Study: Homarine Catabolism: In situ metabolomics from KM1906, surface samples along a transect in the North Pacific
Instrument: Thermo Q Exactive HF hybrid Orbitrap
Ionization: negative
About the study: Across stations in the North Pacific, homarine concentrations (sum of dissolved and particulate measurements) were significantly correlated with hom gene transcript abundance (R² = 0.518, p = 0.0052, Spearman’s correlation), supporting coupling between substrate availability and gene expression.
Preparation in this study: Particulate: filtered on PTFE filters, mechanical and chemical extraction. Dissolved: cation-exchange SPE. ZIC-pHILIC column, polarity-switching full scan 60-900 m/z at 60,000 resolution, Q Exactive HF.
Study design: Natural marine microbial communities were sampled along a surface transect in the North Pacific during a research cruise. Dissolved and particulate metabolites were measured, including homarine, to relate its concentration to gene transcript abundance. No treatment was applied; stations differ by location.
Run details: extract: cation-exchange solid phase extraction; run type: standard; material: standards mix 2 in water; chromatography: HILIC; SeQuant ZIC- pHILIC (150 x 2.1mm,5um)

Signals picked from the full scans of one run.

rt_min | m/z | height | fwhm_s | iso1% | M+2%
18.38 | 295.264 | 8.6e4 | 85 | - | -
18.38 | 123.019 | 7.3e4 | 12 | - | -
18.38 | 314.858 | 5.6e4 | 8 | - | -
18.40 | 199.097 | 6.8e4 | 13 | - | -
18.40 | 99.008 | 6.0e4 | 15 | - | -
18.40 | 163.024 | 5.9e4 | 19 | - | -
18.41 | 96.976 | 4.0e5 | 18 | - | -
18.41 | 236.870 | 7.9e4 | 32 | - | -
18.43 | 202.073 | 1.3e5 | 12 | - | -
18.43 | 339.904 | 6.5e4 | 9 | - | -
18.43 | 128.034 | 5.2e4 | 16 | - | -
18.46 | 130.094 | 8.0e4 | 16 | - | -
18.47 | 131.035 | 4.0e5 | 6 | - | -
18.47 | 121.051 | 4.0e5 | 6 | - | -
18.47 | 118.040 | 3.9e5 | 6 | - | -
18.47 | 130.040 | 3.5e5 | 6 | - | -
18.47 | 157.051 | 3.1e5 | 9 | - | -
18.47 | 133.051 | 2.5e5 | 18 | - | -
18.47 | 173.046 | 1.7e5 | 11 | - | -
18.47 | 144.056 | 1.6e5 | 7 | - | -
18.47 | 160.051 | 1.6e5 | 10 | - | -
18.47 | 190.073 | 1.5e5 | 16 | - | -
18.47 | 172.062 | 1.5e5 | 10 | - | -
18.47 | 133.040 | 1.3e5 | 16 | - | -
18.47 | 116.024 | 1.3e5 | 11 | - | -
18.47 | 146.035 | 1.2e5 | 8 | - | -
18.47 | 198.078 | 1.1e5 | 16 | - | -
18.47 | 203.093 | 1.1e5 | 55 | - | -
18.47 | 165.040 | 8.5e4 | 9 | - | -
18.47 | 184.062 | 8.3e4 | 17 | - | -
18.47 | 318.848 | 7.4e4 | 28 | - | -
18.47 | 150.030 | 7.3e4 | 21 | - | -
18.47 | 93.018 | 5.9e4 | 13 | - | -
18.47 | 257.212 | 5.5e4 | 11 | - | -
18.49 | 335.902 | 9.7e4 | 92 | - | -
18.49 | 177.040 | 7.9e4 | 27 | - | -
18.49 | 159.029 | 6.0e4 | 4 | - | -
18.51 | 214.080 | 4.0e5 | 62 | - | -
18.51 | 92.049 | 2.4e5 | 81 | - | -
18.51 | 116.034 | 7.3e4 | 52 | - | -
